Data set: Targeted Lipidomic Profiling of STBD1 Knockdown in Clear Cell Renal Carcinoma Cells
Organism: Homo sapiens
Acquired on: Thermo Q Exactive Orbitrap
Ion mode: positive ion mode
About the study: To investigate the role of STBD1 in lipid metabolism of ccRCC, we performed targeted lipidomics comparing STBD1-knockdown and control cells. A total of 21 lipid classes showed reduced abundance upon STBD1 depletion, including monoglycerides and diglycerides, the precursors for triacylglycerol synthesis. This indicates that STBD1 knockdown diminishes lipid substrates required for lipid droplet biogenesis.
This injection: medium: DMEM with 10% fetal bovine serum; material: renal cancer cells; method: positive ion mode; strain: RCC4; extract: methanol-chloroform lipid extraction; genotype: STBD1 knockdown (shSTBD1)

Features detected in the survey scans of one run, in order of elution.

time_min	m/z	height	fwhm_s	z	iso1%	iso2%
13.90	846.6957	1.4e5	21	1	48	-
13.90	828.7292	6.4e4	6	-	-	-
13.90	620.6343	5.6e4	10	-	-	-
13.90	962.6802	3.0e4	18	-	-	-
13.90	443.3347	2.4e4	13	-	-	-
13.93	1021.3051	6.6e5	8	1	92	79
13.93	872.7109	6.2e5	20	1	55	17
13.93	608.6344	1.1e5	6	-	-	-
13.93	339.2893	7.5e4	15	-	-	-
13.93	965.2527	6.8e4	6	-	-	-
13.93	800.6895	5.5e4	18	1	54	-
13.93	843.7346	5.3e4	16	1	36	-
13.93	922.7245	3.9e4	18	1	77	-
13.93	424.8970	3.9e4	130	-	-	-
13.93	414.2701	3.3e4	25	-	-	-
13.93	725.6059	3.3e4	10	-	-	-
13.93	1004.7950	3.1e4	6	-	-	-
13.93	356.9096	2.9e4	99	-	-	-
13.93	556.8608	2.7e4	52	-	-	-
13.93	737.5846	2.7e4	8	-	-	-
13.93	701.4106	2.5e4	11	-	-	-
13.93	388.2544	2.4e4	33	-	-	-
13.95	676.6606	4.9e5	8	1	47	-
13.95	658.6501	4.7e5	8	1	50	13
13.95	856.6796	1.8e5	10	1	46	16
13.95	894.6928	8.0e4	21	1	76	-
13.95	278.8933	6.9e4	56	-	-	-
13.95	725.6922	5.7e4	6	1	70	-
13.95	261.1309	3.6e4	106	-	-	-
13.95	924.7411	2.8e4	31	-	-	-
13.98	878.6598	4.3e4	6	-	-	-
13.98	900.6433	3.1e4	6	-	-	-
14.01	603.5351	6.4e4	16	1	37	-
14.01	577.5194	6.2e4	18	1	57	-
14.04	694.6819	7.1e5	8	1	49	-
14.04	840.7293	5.6e5	6	1	54	16
14.04	822.7183	2.6e5	6	1	43	-
14.04	740.6145	2.3e5	8	1	53	-
14.04	656.6315	2.0e5	6	1	43	-
14.04	723.7341	1.9e5	8	1	48	-
14.04	730.5853	1.8e5	8	-	-	-
14.04	672.5670	1.1e5	7	-	-	-
14.04	942.6148	8.3e4	10	1	66	-
14.04	293.2109	4.7e4	203	-	-	-
14.04	732.5851	4.7e4	7	-	-	-
14.04	275.2772	4.1e4	8	-	-	-
14.04	695.7404	4.0e4	7	-	-	-
14.04	932.5858	4.0e4	8	-	-	-
14.04	265.1798	3.8e4	189	-	-	-
14.04	757.6052	3.7e4	6	-	-	-
14.04	243.1590	3.2e4	21	-	-	-
14.04	948.7409	3.0e4	23	-	-	-
14.04	269.1745	2.9e4	16	-	-	-
14.04	252.2323	2.5e4	38	-	-	-
14.04	310.3103	2.5e4	23	-	-	-
14.04	352.2462	2.5e4	7	-	-	-
14.04	263.1639	2.4e4	21	-	-	-
14.04	1056.8215	2.4e4	15	-	-	-
14.06	737.7495	6.4e5	8	1	53	14
14.06	852.6456	4.7e5	8	1	56	17
14.06	708.6978	3.9e5	7	1	43	-
14.06	874.6268	3.1e5	10	1	49	15
14.06	614.6239	1.4e5	8	-	-	-
14.06	264.2680	1.1e5	7	-	-	-
14.06	473.2651	6.4e4	15	-	-	-
14.06	689.6443	6.0e4	10	-	-	-
14.06	690.6462	4.4e4	10	-	-	-
14.06	752.5662	4.0e4	15	-	-	-
14.06	803.7838	3.8e4	21	-	-	-
14.06	488.3951	3.4e4	189	-	-	-
14.06	1010.6032	3.2e4	10	-	-	-
14.06	1030.8035	3.2e4	13	-	-	-
14.06	438.1975	2.9e4	90	-	-	-
14.06	576.4185	2.9e4	18	-	-	-
14.06	1000.5744	2.9e4	8	-	-	-
14.06	707.4922	2.8e4	13	-	-	-
14.06	601.4719	2.5e4	18	-	-	-
14.06	298.2741	2.5e4	23	-	-	-
14.06	732.7466	2.4e4	83	-	-	-
14.12	717.5942	5.2e4	7	-	-	-
14.14	690.5825	2.7e5	7	1	50	-
14.14	711.5126	1.1e5	7	-	-	-
14.14	695.5384	1.0e5	7	1	63	-
14.25	536.4394	3.8e4	8	-	-	-
14.31	700.6589	2.4e5	7	1	53	13
14.31	678.6773	2.1e5	7	1	52	19
14.31	608.6351	2.6e4	7	-	-	-
14.34	960.7851	3.7e5	7	1	60	20
14.34	938.8037	1.0e5	7	1	59	-
14.34	920.7935	5.4e4	7	-	-	-
14.36	864.7274	2.6e5	8	1	52	15
14.36	719.7758	1.5e5	8	1	53	-
14.36	817.6114	1.5e5	7	1	51	-
14.36	842.7455	1.3e5	8	1	52	-
14.36	795.6297	7.2e4	7	-	-	-
14.36	646.6503	6.7e4	7	-	-	-
14.36	593.6715	5.5e4	8	1	41	-
14.36	956.7687	2.4e4	7	-	-	-
14.39	690.6166	1.6e5	7	1	48	-
14.39	696.6976	8.3e4	7	-	-	-
14.39	634.6497	5.3e4	7	-	-	-
14.39	753.7818	4.9e4	7	-	-	-
14.39	886.7273	3.7e4	20	1	49	-
14.39	742.6299	3.5e4	7	-	-	-
14.39	710.7147	3.2e4	7	-	-	-
14.42	986.8004	4.2e5	8	1	60	21
14.42	964.8187	8.6e4	8	1	68	-
14.42	982.7845	6.4e4	8	1	67	-
14.50	564.6087	6.0e4	7	-	-	-
14.53	686.6430	4.9e5	7	1	49	13
14.53	646.6505	1.9e5	7	1	46	-
14.53	664.6612	1.8e5	7	1	46	-
14.53	844.6809	4.7e4	13	1	51	-
14.56	579.6191	2.3e5	7	1	41	-
14.59	362.9264	6.9e4	134	-	-	-
14.59	250.1777	5.5e4	88	-	-	-
14.59	369.3517	5.0e4	13	-	-	-
14.59	858.7317	3.3e4	22	1	70	-
14.59	687.5682	3.2e4	7	-	-	-
14.59	498.9015	2.9e4	48	-	-	-
14.59	513.4200	2.9e4	33	-	-	-
14.59	295.9566	2.7e4	158	-	-	-
14.59	225.1483	2.5e4	10	-	-	-
14.61	1095.3244	4.5e5	8	1	105	98
14.61	226.9514	2.0e5	147	-	-	-
14.61	216.9227	1.4e5	88	-	-	-
14.61	1053.3004	1.3e5	6	-	-	-
14.61	503.9774	1.1e5	6	2	74	-
14.61	1056.4140	9.6e4	6	-	-	-
14.61	1039.2712	7.7e4	6	-	-	-
14.61	407.3329	7.5e4	166	1	20	-
14.61	352.8977	5.7e4	122	-	-	-
14.61	420.8852	5.5e4	143	-	-	-
14.61	243.9416	2.9e4	88	-	-	-
14.61	294.9392	2.7e4	89	-	-	-
14.61	291.1949	2.6e4	76	-	-	-
14.61	355.2480	2.5e4	28	-	-	-
14.64	701.6058	2.9e5	8	1	48	11
14.64	717.5803	5.1e4	7	1	60	-
14.64	399.3087	3.2e4	119	-	-	-
14.64	556.8605	2.4e4	78	-	-	-
14.67	522.5616	6.7e4	7	-	-	-
14.69	727.6220	1.3e5	8	1	58	-
14.69	675.5913	6.6e4	8	-	-	-
14.69	633.5803	5.1e4	12	1	41	-
14.69	722.6670	3.2e4	7	-	-	-
14.72	962.8008	7.7e4	7	1	62	-
14.72	578.6245	7.7e4	7	-	-	-
14.72	659.5957	3.1e4	10	-	-	-
14.75	926.7585	7.4e4	22	1	63	27
14.75	605.5514	4.3e4	18	1	48	-
14.75	967.8254	3.1e4	8	1	49	-
14.78	777.7447	1.4e5	7	1	53	-
14.78	988.8166	8.8e4	7	-	-	-
14.78	765.6164	4.5e4	8	1	68	-
14.78	990.7862	2.9e4	7	-	-	-
14.78	896.7084	2.6e4	17	1	55	-
14.81	874.7268	1.4e5	18	1	64	17
14.81	666.6765	9.1e4	7	1	48	-
14.81	688.6585	8.0e4	7	-	-	-
14.81	922.7247	6.0e4	17	1	69	22
14.83	900.7427	3.7e5	17	1	62	19
14.83	636.6662	2.7e5	5	1	46	-
14.83	658.6478	1.3e5	5	-	-	-
14.89	858.6957	2.4e5	8	1	56	17
14.89	882.7338	1.2e5	7	1	73	-
14.89	903.6630	9.9e4	7	-	-	-
14.89	887.6893	8.4e4	7	-	-	-
14.89	902.6578	7.0e4	8	-	-	-
14.89	880.6775	6.7e4	8	1	56	-
14.92	678.6765	4.3e5	7	1	46	-
14.92	660.6659	3.7e5	7	1	48	-
14.92	692.5984	1.4e5	7	-	-	-
14.92	666.5826	1.4e5	7	-	-	-
14.92	716.6317	6.3e4	5	-	-	-
14.92	453.1680	3.3e4	81	-	-	-
14.92	688.5183	2.6e4	10	-	-	-
14.94	616.6513	9.3e4	7	-	-	-
14.94	514.5207	3.5e4	15	2	103	-
15.00	367.3362	2.9e4	7	-	-	-
15.03	527.5284	1.3e5	13	2	82	-
15.03	1054.0495	6.4e4	7	1	60	-
15.08	1169.3427	3.9e5	8	1	113	-
15.08	984.7991	8.9e4	7	1	60	-
15.08	1010.8153	8.6e4	8	1	48	-
15.08	1030.8184	5.9e4	10	1	74	-
15.08	283.1904	4.9e4	96	-	-	-
15.08	1014.8314	4.0e4	7	1	91	-
15.08	1373.9482	3.1e4	10	1	57	-
15.08	692.5228	2.7e4	13	-	-	-
15.08	708.5134	2.5e4	31	-	-	-
15.08	502.3744	2.4e4	67	-	-	-
15.11	579.6189	4.5e5	6	1	35	-
15.11	413.2664	9.3e4	118	1	26	-
15.11	547.4723	6.0e4	8	1	40	-
15.11	1399.9665	5.6e4	10	1	74	40
15.11	636.6656	3.6e4	8	-	-	-
15.14	510.0100	1.5e5	8	2	80	-
15.14	685.4363	9.6e4	105	-	-	-
15.14	1019.0127	6.0e4	7	1	79	-
